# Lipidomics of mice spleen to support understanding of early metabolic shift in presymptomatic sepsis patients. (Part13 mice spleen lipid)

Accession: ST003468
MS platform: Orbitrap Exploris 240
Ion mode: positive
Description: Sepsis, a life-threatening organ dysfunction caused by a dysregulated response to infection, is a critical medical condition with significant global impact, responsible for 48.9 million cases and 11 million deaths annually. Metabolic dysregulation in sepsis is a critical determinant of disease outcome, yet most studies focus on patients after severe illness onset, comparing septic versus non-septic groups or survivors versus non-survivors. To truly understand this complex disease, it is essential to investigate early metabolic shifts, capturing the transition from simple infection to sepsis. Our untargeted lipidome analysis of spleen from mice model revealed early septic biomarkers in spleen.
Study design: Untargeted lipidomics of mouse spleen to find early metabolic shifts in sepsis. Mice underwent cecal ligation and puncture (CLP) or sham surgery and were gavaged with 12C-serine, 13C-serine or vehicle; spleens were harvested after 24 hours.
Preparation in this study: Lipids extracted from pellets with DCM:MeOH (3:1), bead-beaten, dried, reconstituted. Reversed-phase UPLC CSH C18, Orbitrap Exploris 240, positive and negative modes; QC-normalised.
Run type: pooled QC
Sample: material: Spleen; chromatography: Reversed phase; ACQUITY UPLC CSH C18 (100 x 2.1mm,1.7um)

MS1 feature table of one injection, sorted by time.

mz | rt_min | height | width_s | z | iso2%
751.619 | 4.89 | 2.3e6 | 5 | 1 | -
630.193 | 4.89 | 1.8e6 | 57 | - | -
448.119 | 4.89 | 8.6e5 | 5 | - | -
610.185 | 4.91 | 7.9e5 | 10 | - | -
927.249 | 4.91 | 6.5e5 | 7 | - | -
759.276 | 4.93 | 4.6e5 | 6 | - | -
788.196 | 4.94 | 2.2e6 | 3 | 1 | -
730.245 | 4.94 | 1.9e6 | 7 | - | -
731.246 | 4.94 | 1.4e6 | 6 | 1 | 22
727.144 | 4.94 | 7.0e5 | 7 | - | -
783.110 | 4.95 | 3.5e6 | 6 | 1 | 59
706.210 | 4.95 | 1.3e6 | 14 | 1 | -
629.196 | 4.96 | 2.5e6 | 55 | - | -
864.575 | 4.96 | 9.0e5 | 5 | 1 | -
696.484 | 4.96 | 7.3e5 | 3 | - | -
752.546 | 4.96 | 7.1e5 | 5 | 1 | -
801.161 | 4.97 | 2.5e6 | 6 | 1 | 49
864.231 | 4.97 | 1.9e6 | 13 | 1 | -
645.476 | 4.97 | 1.0e6 | 7 | 2 | -
430.653 | 4.97 | 6.0e5 | 5 | 3 | -
723.143 | 4.97 | 4.7e5 | 7 | 1 | -
613.164 | 4.99 | 2.3e6 | 16 | - | -
778.136 | 4.99 | 5.7e5 | 7 | 1 | -
556.173 | 4.99 | 5.7e5 | 70 | - | -
503.108 | 5.00 | 6.2e6 | 5 | 1 | 28
624.255 | 5.00 | 2.1e6 | 5 | 1 | 35
614.162 | 5.00 | 1.6e6 | 14 | - | -
595.136 | 5.00 | 7.6e5 | 10 | - | -
686.181 | 5.02 | 1.5e6 | 5 | 1 | 48
579.196 | 5.02 | 1.1e6 | 7 | 1 | 27
617.152 | 5.02 | 5.3e5 | 4 | 1 | -
596.223 | 5.03 | 1.9e6 | 18 | - | -
878.570 | 5.04 | 9.6e5 | 6 | 1 | 23
598.222 | 5.04 | 7.5e5 | 23 | 1 | -
878.248 | 5.04 | 5.0e5 | 10 | 1 | 79
896.166 | 5.05 | 8.3e5 | 11 | - | -
818.243 | 5.06 | 3.3e6 | 5 | 1 | 60
656.190 | 5.06 | 1.6e6 | 5 | 1 | 48
897.167 | 5.06 | 7.7e5 | 10 | 1 | 48
744.172 | 5.06 | 4.9e5 | 4 | - | -
597.224 | 5.08 | 1.1e6 | 14 | - | -
940.227 | 5.08 | 9.8e5 | 5 | 1 | 63
672.242 | 5.08 | 9.5e5 | 18 | - | -
912.197 | 5.09 | 2.3e6 | 6 | 1 | 78
804.554 | 5.09 | 8.9e5 | 8 | 1 | -
968.259 | 5.09 | 7.0e5 | 7 | 1 | 92
566.212 | 5.10 | 4.1e6 | 5 | 1 | 35
822.146 | 5.10 | 3.9e6 | 5 | 1 | 65
866.231 | 5.10 | 1.4e6 | 12 | 1 | -
878.203 | 5.10 | 9.1e5 | 5 | 1 | 72
850.177 | 5.10 | 8.9e5 | 4 | 1 | 77
819.173 | 5.10 | 5.1e5 | 7 | 1 | 62
972.164 | 5.11 | 4.6e6 | 8 | 1 | 88
1000.196 | 5.11 | 9.8e5 | 9 | 1 | 86
429.373 | 5.11 | 9.3e5 | 4 | 1 | -
857.130 | 5.11 | 5.6e5 | 9 | 1 | 71
1028.227 | 5.13 | 1.6e6 | 6 | 1 | 79
852.230 | 5.13 | 9.5e5 | 10 | 1 | -
892.259 | 5.13 | 5.5e5 | 11 | 1 | 62
840.575 | 5.14 | 1.3e6 | 5 | 1 | 17
700.252 | 5.14 | 1.1e6 | 5 | 1 | 44
595.137 | 5.15 | 3.1e6 | 5 | 1 | 37
672.219 | 5.15 | 1.1e6 | 4 | 1 | 45
655.194 | 5.15 | 5.3e5 | 5 | - | -
814.559 | 5.16 | 1.4e6 | 5 | 1 | 14
728.284 | 5.16 | 6.1e5 | 5 | 1 | 53
535.170 | 5.17 | 5.8e6 | 6 | 1 | 32
552.197 | 5.17 | 3.2e6 | 6 | 1 | 26
517.160 | 5.17 | 1.0e6 | 6 | 1 | 25
577.217 | 5.17 | 7.9e5 | 5 | 1 | 27
778.537 | 5.18 | 7.6e5 | 6 | 1 | -
672.454 | 5.18 | 5.6e5 | 12 | 1 | -
854.209 | 5.19 | 7.6e5 | 4 | 1 | 54
982.313 | 5.19 | 7.0e5 | 5 | 1 | 87
910.273 | 5.19 | 5.2e5 | 3 | 1 | 59
954.282 | 5.19 | 5.1e5 | 6 | 1 | -
926.249 | 5.20 | 5.9e6 | 6 | 1 | 73
650.470 | 5.23 | 5.2e5 | 7 | 1 | -
707.112 | 5.24 | 9.8e5 | 3 | 1 | 56
678.506 | 5.26 | 5.0e5 | 8 | - | -
738.304 | 5.27 | 2.1e6 | 5 | 1 | 41
714.214 | 5.27 | 1.6e6 | 5 | 1 | 48
668.177 | 5.28 | 7.0e5 | 6 | - | -
768.136 | 5.29 | 6.5e6 | 6 | - | -
770.134 | 5.29 | 2.6e6 | 6 | 1 | 16
780.553 | 5.29 | 1.5e6 | 5 | 1 | 15
667.177 | 5.29 | 9.8e5 | 6 | - | -
829.106 | 5.29 | 6.9e5 | 6 | - | -
822.147 | 5.29 | 5.9e5 | 6 | - | -
823.148 | 5.29 | 5.5e5 | 5 | - | -
747.153 | 5.30 | 2.8e6 | 6 | 1 | 30
788.196 | 5.30 | 2.6e6 | 5 | 1 | -
776.197 | 5.30 | 1.6e6 | 7 | - | -
830.107 | 5.30 | 5.9e5 | 5 | 1 | -
824.146 | 5.30 | 5.2e5 | 5 | 1 | -
746.154 | 5.31 | 3.1e6 | 5 | - | -
769.134 | 5.32 | 5.1e6 | 6 | - | -
745.154 | 5.32 | 4.0e6 | 6 | - | -
674.166 | 5.32 | 1.6e6 | 6 | 1 | 24
701.559 | 5.33 | 2.2e6 | 6 | 1 | 13
763.545 | 5.33 | 5.8e5 | 6 | 1 | -
462.147 | 5.34 | 2.1e6 | 6 | 1 | 21
773.532 | 5.34 | 9.4e5 | 5 | 1 | -
790.559 | 5.35 | 2.3e6 | 6 | 1 | -
730.245 | 5.35 | 1.5e6 | 10 | 1 | 49
808.512 | 5.36 | 1.7e6 | 6 | 1 | -
705.212 | 5.37 | 3.0e6 | 39 | - | -
804.553 | 5.37 | 2.0e6 | 9 | 1 | -
426.430 | 5.39 | 5.7e5 | 4 | - | -
940.229 | 5.40 | 5.6e6 | 8 | - | -
926.249 | 5.40 | 3.1e6 | 10 | 1 | 85
942.227 | 5.41 | 4.0e6 | 7 | - | -
934.129 | 5.41 | 1.1e6 | 6 | - | -
703.271 | 5.41 | 8.4e5 | 6 | - | -
968.260 | 5.42 | 5.0e6 | 6 | - | -
711.268 | 5.42 | 1.2e6 | 6 | - | -
610.183 | 5.42 | 1.0e6 | 7 | - | -
957.245 | 5.42 | 9.6e5 | 6 | - | -
910.271 | 5.42 | 9.4e5 | 6 | - | -
429.089 | 5.42 | 9.3e5 | 8 | - | -
835.295 | 5.42 | 8.3e5 | 17 | - | -
281.052 | 5.42 | 7.3e5 | 6 | - | -
415.037 | 5.42 | 6.6e5 | 6 | - | -
716.282 | 5.42 | 6.1e5 | 6 | - | -
373.081 | 5.42 | 4.8e5 | 6 | - | -
712.291 | 5.43 | 6.4e6 | 6 | 1 | 46
969.260 | 5.43 | 5.2e6 | 5 | 1 | 49
445.120 | 5.43 | 4.5e6 | 8 | 1 | 25
691.172 | 5.43 | 3.5e6 | 6 | 1 | 51
299.062 | 5.43 | 2.8e6 | 6 | 1 | 16
203.086 | 5.43 | 2.4e6 | 5 | - | -
954.240 | 5.43 | 1.8e6 | 6 | 1 | 59
373.099 | 5.43 | 1.4e6 | 6 | 1 | -
684.256 | 5.43 | 9.9e5 | 6 | - | -
285.010 | 5.43 | 9.7e5 | 5 | - | -
655.220 | 5.43 | 9.6e5 | 5 | - | -
799.159 | 5.43 | 8.9e5 | 5 | - | -
675.199 | 5.43 | 7.9e5 | 6 | - | -
359.029 | 5.43 | 7.6e5 | 5 | - | -
783.190 | 5.43 | 5.8e5 | 5 | - | -
726.305 | 5.44 | 3.4e6 | 6 | 1 | 46
577.126 | 5.44 | 3.1e6 | 6 | 1 | 33
943.226 | 5.44 | 2.2e6 | 8 | 1 | 22
697.254 | 5.44 | 1.7e6 | 6 | - | -
268.978 | 5.44 | 1.3e6 | 5 | - | -
935.126 | 5.44 | 1.3e6 | 6 | 1 | -
704.523 | 5.44 | 1.2e6 | 15 | - | -
685.259 | 5.44 | 1.2e6 | 6 | - | -
797.162 | 5.44 | 1.1e6 | 17 | - | -
676.197 | 5.44 | 1.1e6 | 5 | 1 | -
917.149 | 5.44 | 1.0e6 | 5 | 1 | 103
519.138 | 5.44 | 9.2e5 | 8 | - | -
820.281 | 5.44 | 8.8e5 | 35 | 1 | -
225.043 | 5.44 | 8.7e5 | 5 | - | -
721.254 | 5.44 | 6.9e5 | 5 | - | -
239.095 | 5.44 | 6.4e5 | 6 | - | -
723.143 | 5.44 | 5.6e5 | 16 | - | -
832.295 | 5.45 | 2.7e6 | 17 | 1 | 66
1000.267 | 5.45 | 1.2e6 | 8 | - | -
684.454 | 5.45 | 1.2e6 | 5 | 1 | -
933.126 | 5.45 | 1.1e6 | 7 | - | -
675.165 | 5.45 | 6.6e5 | 3 | - | -
308.026 | 5.45 | 6.0e5 | 6 | - | -
941.230 | 5.46 | 4.5e6 | 7 | - | -
554.175 | 5.46 | 1.6e6 | 72 | - | -
808.264 | 5.46 | 7.0e5 | 13 | - | -
707.168 | 5.46 | 4.6e5 | 19 | - | -
1001.269 | 5.47 | 1.8e6 | 6 | 1 | 60
744.260 | 5.50 | 2.3e6 | 47 | 1 | -
880.584 | 5.50 | 5.6e5 | 4 | 1 | -
837.620 | 5.50 | 5.4e5 | 5 | 1 | 36
612.166 | 5.51 | 4.9e5 | 29 | - | -
599.503 | 5.53 | 5.3e5 | 5 | 1 | -
804.265 | 5.54 | 5.1e6 | 14 | 1 | 57
876.560 | 5.54 | 2.6e6 | 6 | 1 | 16
972.164 | 5.54 | 2.4e6 | 6 | 1 | 80
1000.195 | 5.54 | 1.6e6 | 4 | 1 | 72
1028.226 | 5.54 | 1.3e6 | 6 | 1 | 88
731.246 | 5.54 | 8.7e5 | 10 | - | -
834.528 | 5.54 | 7.9e5 | 7 | 1 | 16
741.195 | 5.55 | 3.4e6 | 6 | - | -
754.538 | 5.55 | 2.8e6 | 7 | 1 | 15
742.196 | 5.55 | 2.7e6 | 6 | - | -
732.243 | 5.55 | 7.5e5 | 10 | 1 | 19
781.187 | 5.55 | 7.0e5 | 11 | - | -
798.163 | 5.55 | 6.9e5 | 18 | - | -
859.533 | 5.55 | 6.3e5 | 5 | 1 | -
804.227 | 5.56 | 6.1e6 | 5 | 1 | 61
783.110 | 5.56 | 5.5e6 | 5 | 1 | 59
745.154 | 5.56 | 4.7e6 | 5 | - | -
746.154 | 5.56 | 3.7e6 | 5 | - | -
747.152 | 5.56 | 3.0e6 | 5 | 1 | 23
743.194 | 5.56 | 2.1e6 | 6 | 1 | 17
727.143 | 5.56 | 1.3e6 | 5 | 1 | 48
788.197 | 5.56 | 9.7e5 | 5 | - | -
789.198 | 5.56 | 8.1e5 | 5 | - | -
1034.798 | 5.56 | 5.2e5 | 5 | 1 | -
767.135 | 5.57 | 6.0e6 | 5 | 1 | 56
517.903 | 5.57 | 1.9e6 | 5 | 2 | -
896.166 | 5.57 | 7.8e5 | 9 | 1 | 67
